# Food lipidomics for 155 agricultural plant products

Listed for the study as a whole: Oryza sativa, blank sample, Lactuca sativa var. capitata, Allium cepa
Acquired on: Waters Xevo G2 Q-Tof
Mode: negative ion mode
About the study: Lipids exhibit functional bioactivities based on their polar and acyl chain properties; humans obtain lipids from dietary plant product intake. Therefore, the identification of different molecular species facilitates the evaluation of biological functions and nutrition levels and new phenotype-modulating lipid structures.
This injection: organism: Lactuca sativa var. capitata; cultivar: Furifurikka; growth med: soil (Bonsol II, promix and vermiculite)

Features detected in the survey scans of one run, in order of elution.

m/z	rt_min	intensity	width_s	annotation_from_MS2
285.2069	2.04	3.3e4	4	C16H29O4-
199.1697	2.04	3.6e3	3
103.0404	2.04	1.8e3	4
537.3288	2.08	7.1e2	3
915.4960	2.09	9.0e2	4
610.3720	2.16	8.0e3	5
493.2930	2.16	6.7e3	5
660.4282	2.27	1.4e3	3
660.4217	2.28	1.6e3	3
299.2222	2.29	1.1e4	4
227.2019	2.30	8.8e2	3
745.4186	2.33	9.2e2	3
753.4427	2.33	5.6e3	3
771.4460	2.33	1.2e3	4
743.4106	2.34	1.9e3	3
676.4146	2.35	7.3e2	3
277.2165	2.38	2.2e3	3
180.8397	2.39	7.2e2	5
782.4572	2.41	1.4e3	2
645.4167	2.43	4.1e3	4
635.3889	2.43	1.0e3	4
636.3952	2.43	8.3e2	1
636.4223	2.47	2.0e3	3
637.4338	2.47	8.9e2	3
747.4619	2.49	8.4e2	3
746.4619	2.50	1.7e3	3
646.4179	2.52	8.5e2	5
851.5071	2.53	7.4e2	2
652.4216	2.54	1.2e3	1
755.4535	2.54	1.1e3	3
313.2387	2.55	2.7e3	3
645.4187	2.55	1.3e3	2
695.4617	2.55	8.0e2	3
750.4570	2.56	7.8e2	2
635.3909	2.57	1.2e3	5
634.4060	2.58	1.6e3	4
197.8098	2.61	7.6e2	4
851.5189	2.61	8.4e2	1
784.4765	2.63	3.5e3	3
180.8406	2.65	7.2e2	8
279.2334	2.68	2.0e3	3
998.5775	2.70	7.1e2	4
968.5634	2.70	9.7e2	2
645.4168	2.71	8.4e2	4
997.5698	2.72	1.1e3	4
967.5693	2.73	1.2e3	1
327.2540	2.77	3.2e3	3
798.4857	2.78	9.4e2	2
760.4704	2.79	3.4e3	4
798.4983	2.80	8.8e2	3
671.4650	2.85	7.9e2	10
255.2331	2.89	1.2e3	3
176.8445	2.89	9.3e2	13
856.5332	2.89	2.9e3	3
109.0403	2.89	7.5e2	7
831.4952	2.93	8.9e2	2
825.4973	2.93	1.2e3	2
851.5186	2.94	1.8e3	4
852.5176	2.94	1.7e3	5
836.5232	2.95	2.0e3	4
841.4886	2.95	1.0e3	4
833.5062	2.95	1.0e3	5
789.5145	2.96	1.5e3	3
805.5093	2.96	1.0e3	4
853.5165	2.96	9.3e2	5
826.5002	2.96	9.0e2	3
835.5212	2.97	3.9e3	4
887.4887	2.97	9.1e2	2
787.4987	2.97	8.1e2	3
195.8122	2.97	8.9e2	9
850.5020	2.97	7.5e2	1
197.8088	2.97	1.1e3	16
825.4920	2.98	1.8e3	4
341.2722	2.99	1.3e3	3
671.4690	2.99	9.0e2	6
109.0431	3.03	7.4e2	2
695.4655	3.04	7.1e2	12
823.4748	3.06	8.8e2	4
946.5980	3.06	1.2e3	3
842.5482	3.07	1.4e3	4
858.5496	3.08	6.8e3	4
811.4665	3.10	1.6e3	4
1001.6510	3.13	7.4e2	2
835.5206	3.13	1.8e3	5
609.3907	3.15	1.8e3	2
837.5343	3.15	7.8e2	3
109.0401	3.15	7.5e2	12
619.4206	3.15	6.6e3	3
180.8398	3.19	8.9e2	7
837.4817	3.21	1.4e5	5
355.2851	3.21	7.4e3	3
935.4499	3.21	1.8e3	7
937.4528	3.21	9.2e2	4
787.4692	3.22	1.7e3	3
834.5492	3.23	4.7e3	5
818.5520	3.24	9.3e2	8
953.5479	3.24	8.3e2	4
607.4221	3.25	6.1e3	3
825.4804	3.25	1.3e3	2
813.4826	3.29	1.3e4	4
619.4223	3.30	1.1e4	4
609.3931	3.30	2.1e3	4
736.4907	3.31	1.9e3	5
176.8433	3.31	1.3e3	14
765.4707	3.33	2.4e3	3
824.5421	3.34	2.0e3	2
671.4633	3.34	8.1e2	3
633.4362	3.34	7.8e2	7
283.2650	3.35	1.1e3	4
801.4862	3.36	3.8e3	4
967.5545	3.36	8.9e2	7
839.4982	3.37	8.2e4	4
937.4657	3.37	1.9e3	4
621.4370	3.40	1.8e4	6
855.5027	3.40	3.5e3	5
789.4869	3.41	1.9e3	5
611.4114	3.43	2.2e3	7
955.5715	3.45	1.6e3	7
813.4842	3.45	1.5e3	4
827.5028	3.45	1.2e3	3
613.4089	3.45	8.0e2	5
865.5134	3.45	3.0e3	2
997.5603	3.45	8.9e2	4
738.5073	3.46	6.2e3	2	C41H74NO8P [M-H]-
767.4846	3.47	2.1e3	9
913.4682	3.47	1.7e3	3
705.4512	3.49	6.4e3	6	*OCC(COP(=O)(O)OC)O* with * = 2 chains, 36:6 in total, C40H67O8P [M-H]-
981.5785	3.51	2.1e5	6
815.4981	3.51	1.6e5	7
935.5734	3.51	1.8e4	6
995.5939	3.51	5.3e3	6
1557.9765	3.51	5.0e3	5
741.4718	3.54	6.2e4	6
841.5141	3.54	2.2e4	6
1485.9546	3.54	7.4e3	8
831.5026	3.54	2.7e3	10
857.5186	3.58	4.2e3	9
822.5290	3.61	9.2e3	10	PC 36:6, C44H76NO8P [M+HCOO]-
957.5808	3.61	6.0e3	4
792.5006	3.61	2.7e3	6
743.4863	3.63	6.1e4	10	C40H72O10P-
1488.9787	3.63	8.3e3	14
842.4594	3.63	1.3e3	5
806.5134	3.63	8.5e2	12
707.4655	3.65	2.8e4	5	C40H68O8P-
769.5054	3.65	2.5e3	9
830.5191	3.65	7.3e2	7
817.5138	3.69	6.1e4	5
1563.0025	3.69	2.7e3	5
1451.9552	3.69	1.8e3	9
983.5929	3.72	2.5e4	7
681.4487	3.72	4.4e3	8
1578.0103	3.72	4.0e3	6
798.5317	3.72	8.7e2	13
836.5190	3.75	3.9e3	8
811.4976	3.75	1.1e3	12
858.5392	3.75	9.5e2	8
857.5496	3.75	7.7e2	8
819.5245	3.78	5.3e5	10
1520.0232	3.78	1.2e4	6
773.5199	3.78	9.0e3	10
277.2185	3.78	2.1e3	12
1597.0597	3.78	2.1e3	12
1599.0660	3.78	1.8e3	12
745.5014	3.82	4.6e4	8	PG 34:2, C40H75O10P [M-H]-
683.4652	3.82	1.4e4	10	*OCC(COP(=O)(O)OC)O* with * = 2 chains, 34:3 in total, C38H69O8P [M-H]-
824.5435	3.82	1.4e4	12	PC 36:5, C44H78NO8P [M+HCOO]-
736.4915	3.82	1.3e4	6
793.5138	3.82	7.2e3	8
843.5291	3.82	4.8e3	16
1458.9858	3.82	1.6e3	10
1455.9729	3.82	1.1e3	10
959.5933	3.85	8.2e4	6
709.4809	3.85	2.8e4	8	*OCC(COP(=O)(O)OC)O* with * = 2 chains, 36:4 in total, C40H71O8P [M-H]-
719.4880	3.85	6.8e3	6	C38H73O10P [M-H]-
914.5874	3.85	3.3e3	6
973.6108	3.85	1.9e3	10
1465.9919	3.85	1.5e3	12
721.4832	3.85	1.3e3	12
963.6006	3.85	8.7e2	12
985.6095	3.89	1.8e4	6
795.5234	3.89	8.4e3	8
750.5293	3.89	2.3e3	6
777.5473	3.89	2.2e3	14
800.5439	3.95	1.9e4	8	PC 34:3, C42H78NO8P [M+HCOO]-
721.5015	3.95	1.3e4	6	PG 32:0, C38H75O10P [M-H]-
1500.0354	3.95	1.0e3	6
788.5459	3.95	7.5e2	16
821.5408	3.98	8.1e4	8
826.5593	3.98	3.4e4	9
712.4910	3.98	1.1e4	8	PE 34:3, C39H72NO8P [M-H]-
1462.0181	3.98	3.1e3	6
1498.0349	3.98	2.0e3	8
775.5403	3.98	1.7e3	8
838.5295	3.98	1.7e3	9
279.2343	3.98	9.0e2	12
1516.0309	3.98	8.2e2	15
766.5374	3.98	8.1e2	11
685.4804	4.01	3.9e4	7	C38H70O8P-
738.5055	4.01	2.9e4	7	PE 36:4, C41H74NO8P [M-H]-
747.5159	4.01	2.7e4	7	PG 34:1, C40H77O10P [M-H]-
767.5295	4.01	2.9e3	6
829.5732	4.01	8.1e2	14
975.6244	4.05	1.2e3	6
862.5621	4.05	8.8e2	10
961.6092	4.07	4.8e4	6
711.4979	4.07	8.0e3	8	*OCC(COP(=O)(O)OC)O* with * = 2 chains, 36:3 in total, C40H73O8P [M-H]-
916.6096	4.07	2.4e3	6
847.5523	4.07	1.8e3	12
978.5990	4.07	1.4e3	6
987.6258	4.11	8.5e3	6
699.4919	4.11	1.1e3	10
802.5603	4.16	5.3e4	7
797.5423	4.16	1.7e4	5
1561.1282	4.16	1.4e3	6
787.5189	4.16	7.7e2	7
773.5399	4.16	7.4e2	11
1468.0439	4.17	1.5e3	6
714.5072	4.20	3.9e4	6	PE 34:2, C39H74NO8P [M-H]-
1493.0622	4.20	5.1e3	5
1472.0631	4.20	1.6e3	6
598.5042	4.20	1.5e3	13
816.5564	4.20	8.0e2	8
823.5575	4.21	3.3e4	6
813.5274	4.21	1.9e3	10
840.5495	4.21	1.8e3	10
777.5510	4.21	9.3e2	11
1581.1041	4.21	8.3e2	7
828.5737	4.26	1.5e4	11
687.4965	4.26	6.1e3	8
740.5218	4.29	5.9e3	8
963.6232	4.30	7.3e3	4
749.5355	4.30	5.9e3	3
849.5741	4.30	1.2e3	4
954.5987	4.30	8.9e2	6
685.4859	4.33	1.2e3	5
180.8398	4.33	1.1e3	7
967.5160	4.33	8.4e2	6
819.5521	4.33	7.4e2	6
766.5387	4.34	1.4e3	6
713.5175	4.35	3.1e3	9
789.5293	4.37	5.0e3	5
816.5531	4.38	4.1e3	5
740.5295	4.38	1.2e3	3
795.5651	4.38	9.7e2	5
837.5769	4.38	7.2e2	9
832.6141	4.38	7.2e2	5
799.5587	4.39	2.3e4	5
782.5326	4.39	9.8e2	6
989.6416	4.41	6.2e3	4
968.5100	4.45	4.6e3	8
842.5734	4.45	1.5e3	6
931.4866	4.45	8.8e2	6
951.5144	4.47	3.0e5	6
825.5762	4.47	9.0e3	6
965.5269	4.47	8.2e3	7
943.4865	4.47	1.5e3	8
716.5224	4.47	1.0e3	8
1004.4980	4.47	9.0e2	9
952.7537	4.49	1.5e3	8
942.4934	4.49	1.3e3	9
1003.4785	4.49	1.0e3	8
1002.5466	4.49	9.9e2	8
990.5484	4.51	1.5e3	8
989.5393	4.51	1.4e3	8
995.5323	4.51	9.8e2	6
991.5352	4.52	1.2e3	10
1058.5765	4.52	8.4e2	7
804.5767	4.54	8.3e3	13
1011.5356	4.56	3.9e3	5
851.5954	4.59	7.2e2	3
830.5922	4.61	8.7e3	11	PC 36:2, C44H84NO8P [M+HCOO]-
742.5410	4.61	3.9e3	5
695.4610	4.63	7.2e2	5
715.5255	4.63	7.3e2	7
768.5562	4.64	2.2e3	5
820.5582	4.64	8.9e2	8
806.5678	4.64	8.0e2	4
801.5724	4.66	5.2e3	4
791.5476	4.66	1.4e3	6
367.3585	4.67	2.4e3	3
818.5677	4.67	1.3e3	6
933.5113	4.67	9.0e2	4
180.8408	4.68	7.9e2	9
581.5256	4.68	1.7e3	3
582.5325	4.68	1.2e3	5
856.6004	4.68	7.6e2	7
687.5520	4.71	8.1e2	4
942.4925	4.72	1.2e3	4
660.5319	4.72	8.6e2	6
624.5602	4.72	7.6e2	2
951.5140	4.73	2.4e4	5
990.5357	4.73	1.5e3	5
941.4872	4.73	9.6e2	3
991.5251	4.73	8.5e2	6
989.5383	4.74	1.2e3	5
1003.4771	4.74	9.1e2	3
827.5886	4.75	2.3e3	8
968.5055	4.75	1.3e3	5
943.4796	4.75	9.0e2	6
741.5498	4.77	1.0e3	8
913.6217	4.79	1.1e3	6
741.5358	4.79	7.9e2	7
860.6466	4.81	1.5e4	6	C47H90NO12-
814.6409	4.81	7.5e3	6
912.6073	4.81	1.7e3	6
898.6738	4.81	1.3e3	6
877.6366	4.83	6.9e3	6
850.6186	4.83	6.8e3	7	C46H89ClNO10-
886.6632	4.83	2.3e3	5
903.6549	4.85	1.4e3	5
840.6610	4.85	1.0e3	5
876.6330	4.86	1.8e3	4
887.6650	4.86	1.3e3	7
178.8415	4.87	2.7e3	9
1017.6737	4.87	7.5e2	5
695.4695	4.87	9.2e2	5
180.8402	4.88	1.4e3	6
827.5711	4.88	8.0e2	1
831.5905	4.89	7.6e2	5
925.4838	4.90	8.9e2	4
450.3492	4.91	2.3e3	5
935.5174	4.93	9.8e3	5
832.6053	4.97	1.7e3	6
531.4406	4.99	1.6e3	4
767.5625	4.99	9.8e2	3
532.4442	4.99	9.4e2	2
833.6127	4.99	7.2e2	5
802.5578	5.00	1.2e3	4
461.3976	5.01	1.1e3	4
695.4618	5.01	1.0e3	12
969.5280	5.02	7.3e2	3
874.6621	5.03	3.5e3	4
867.6363	5.03	7.9e2	5
671.4651	5.03	1.1e3	12
864.6329	5.04	3.8e3	5
891.6512	5.04	1.7e3	5
828.6573	5.04	1.7e3	5
875.6711	5.04	1.9e3	3
866.6350	5.05	1.9e3	4
955.5351	5.05	1.3e3	5
926.6215	5.05	1.2e3	4
953.5266	5.05	2.8e3	7
770.5709	5.06	2.6e3	4
802.5634	5.06	7.7e2	4
503.4100	5.07	5.5e3	4
954.5317	5.07	2.3e3	5
771.5721	5.07	1.2e3	5
109.0400	5.09	9.5e2	15
834.6178	5.09	1.0e3	5
969.5160	5.10	1.2e3	5
693.4489	5.11	9.1e2	6
596.4589	5.11	7.2e2	2
533.4577	5.11	1.9e3	3
844.6515	5.11	8.9e2	5
858.6295	5.12	9.5e2	5
626.5488	5.13	8.2e2	2
832.5979	5.13	7.4e2	3
883.5375	5.14	1.5e3	2
842.5909	5.14	1.0e3	5
688.5665	5.15	5.7e3	3
609.5559	5.15	1.9e3	4
688.5635	5.15	7.1e3	4
715.5848	5.15	6.8e3	3
698.5928	5.17	5.2e3	6
652.5881	5.17	3.6e3	4
1545.1182	5.18	2.0e3	5
395.3861	5.18	1.8e3	6
956.5259	5.18	1.3e3	13
1287.9185	5.20	2.9e3	6
927.5024	5.20	2.0e3	10
937.5323	5.22	4.8e5	7
951.5471	5.22	1.2e4	7
938.6952	5.22	4.0e3	6
989.4994	5.22	2.4e3	8
1081.4083	5.22	1.1e3	9
954.5312	5.26	4.4e3	12
938.3827	5.26	1.1e3	10
930.5088	5.26	8.1e2	10
888.6789	5.28	6.1e3	7
842.6722	5.28	2.6e3	7
976.5573	5.29	2.0e3	6
955.5293	5.31	2.4e3	12
975.5611	5.31	2.0e3	7
988.5613	5.31	1.2e3	4
987.5573	5.31	1.1e3	7
977.5461	5.32	1.6e3	6
1045.7047	5.32	9.3e2	5
905.6756	5.34	8.6e2	8
997.5536	5.35	4.0e3	5
878.6500	5.35	1.5e3	8
654.6024	5.36	1.1e3	4
879.6373	5.37	1.4e3	3
998.5563	5.38	3.5e3	6
988.5301	5.38	8.0e2	2
718.6009	5.38	2.4e3	2
693.4460	5.38	7.4e2	2
717.5987	5.38	5.4e3	3
671.4666	5.38	1.1e3	10
873.6868	5.38	7.9e2	4
